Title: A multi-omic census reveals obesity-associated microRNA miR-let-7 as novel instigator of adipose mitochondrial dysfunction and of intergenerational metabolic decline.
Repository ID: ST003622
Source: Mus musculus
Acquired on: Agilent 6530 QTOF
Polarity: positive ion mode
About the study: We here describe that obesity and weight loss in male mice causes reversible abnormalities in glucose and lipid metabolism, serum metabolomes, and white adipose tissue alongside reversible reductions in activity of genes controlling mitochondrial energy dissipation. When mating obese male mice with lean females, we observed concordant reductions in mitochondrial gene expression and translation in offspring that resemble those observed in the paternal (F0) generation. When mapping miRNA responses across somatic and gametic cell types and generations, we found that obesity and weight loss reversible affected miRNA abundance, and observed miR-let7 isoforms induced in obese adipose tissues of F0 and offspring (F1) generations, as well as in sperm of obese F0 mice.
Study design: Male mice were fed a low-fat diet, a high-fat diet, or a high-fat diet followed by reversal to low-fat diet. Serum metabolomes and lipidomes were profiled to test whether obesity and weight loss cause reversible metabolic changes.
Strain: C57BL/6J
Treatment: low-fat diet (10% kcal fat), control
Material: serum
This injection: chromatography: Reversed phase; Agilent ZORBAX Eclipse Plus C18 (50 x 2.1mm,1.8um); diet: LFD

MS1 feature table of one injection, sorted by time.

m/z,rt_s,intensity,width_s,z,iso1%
177.112,226,1.9e3,2,-,-
81.938,226,1.4e3,26,-,-
45.034,226,7.4e2,3,-,-
197.997,226,7.2e2,4,-,-
133.086,226,3.8e3,3,-,-
117.040,226,2.1e3,2,-,-
240.180,226,1.4e3,3,-,-
150.049,226,8.0e2,2,-,-
312.134,226,7.0e2,2,-,-
242.100,227,3.7e3,3,-,-
203.139,227,1.4e3,2,-,-
88.510,227,8.9e2,14,-,-
924.016,227,1.6e3,17,-,-
130.046,227,8.0e2,3,-,-
183.985,227,7.5e2,6,-,-
713.218,227,4.4e3,1,-,-
163.096,227,4.0e3,2,-,-
191.091,227,3.8e3,1,-,-
376.168,227,1.5e3,3,-,-
124.029,227,1.4e3,2,-,-
172.958,227,1.0e3,12,-,-
849.199,227,9.8e2,1,-,-
859.151,227,6.9e2,1,-,-
103.041,228,1.6e3,3,-,-
189.122,228,1.0e3,2,-,-
401.093,228,4.2e3,2,-,-
417.061,228,2.6e3,2,-,-
387.115,228,1.8e3,2,-,-
619.116,228,1.3e3,1,-,-
157.084,228,7.6e2,1,-,-
451.131,228,3.5e3,2,-,-
394.163,228,1.2e3,1,-,-
601.301,228,1.2e3,2,-,-
248.111,228,1.0e3,2,-,-
201.050,228,8.3e2,3,-,-
365.155,229,2.8e3,2,-,-
113.964,229,9.3e2,10,-,-
362.180,229,3.6e3,2,-,-
1039.541,229,3.0e3,2,1,53
532.260,229,1.5e3,2,2,42
355.170,229,8.6e2,2,-,-
365.495,229,8.1e2,1,-,-
139.965,229,7.9e2,18,-,-
440.164,229,7.2e2,1,-,-
531.265,229,3.9e3,2,2,45
356.229,229,3.2e3,1,-,-
547.236,229,2.0e3,2,2,42
173.080,229,1.2e3,3,-,-
437.157,229,1.0e3,3,-,-
378.203,229,8.6e2,1,-,-
187.086,229,8.3e2,2,-,-
219.121,230,1.3e3,3,-,-
247.142,230,3.5e3,2,-,-
399.104,230,1.6e3,3,-,-
263.077,230,1.3e3,3,-,-
272.169,230,1.3e3,3,-,-
429.152,230,9.0e2,2,-,-
480.218,230,1.3e3,2,-,-
234.082,230,1.1e3,3,-,-
305.117,231,9.1e2,4,-,-
261.140,231,9.1e2,3,-,-
333.116,231,8.2e2,2,-,-
405.197,231,2.6e3,1,-,-
224.130,231,9.6e2,3,-,-
140.068,231,4.0e3,4,-,-
340.200,231,1.1e3,2,-,-
102.079,231,7.1e2,4,-,-
362.177,232,2.1e3,2,-,-
106.086,232,1.9e3,5,-,-
351.702,232,1.0e3,2,-,-
142.090,232,7.6e2,4,-,-
376.161,232,7.4e2,5,-,-
368.096,232,4.3e3,2,-,-
194.119,232,1.3e3,8,-,-
154.969,232,1.1e3,4,-,-
304.139,232,9.1e2,2,-,-
120.078,232,8.0e2,4,-,-
433.248,233,1.5e3,2,2,56
116.976,233,1.4e3,15,-,-
234.076,233,9.1e2,3,-,-
301.126,233,8.6e2,3,-,-
457.255,233,8.4e2,4,-,-
173.080,233,2.4e3,3,-,-
233.277,233,1.7e3,2,-,-
456.746,233,1.4e3,2,-,-
419.313,233,7.4e2,6,-,-
233.326,234,8.4e2,2,-,-
201.074,234,2.8e3,2,-,-
157.085,234,2.6e3,2,-,-
275.106,234,7.3e2,4,-,-
495.155,234,3.2e3,2,-,-
159.967,234,1.0e3,13,-,-
207.987,234,7.9e2,3,-,-
199.143,235,2.6e3,9,-,-
223.989,235,1.2e3,12,-,-
421.117,235,1.8e3,2,-,-
90.507,235,1.3e3,9,-,-
115.085,235,7.8e2,6,-,-
445.120,236,4.4e3,2,-,-
146.117,236,3.3e3,2,-,-
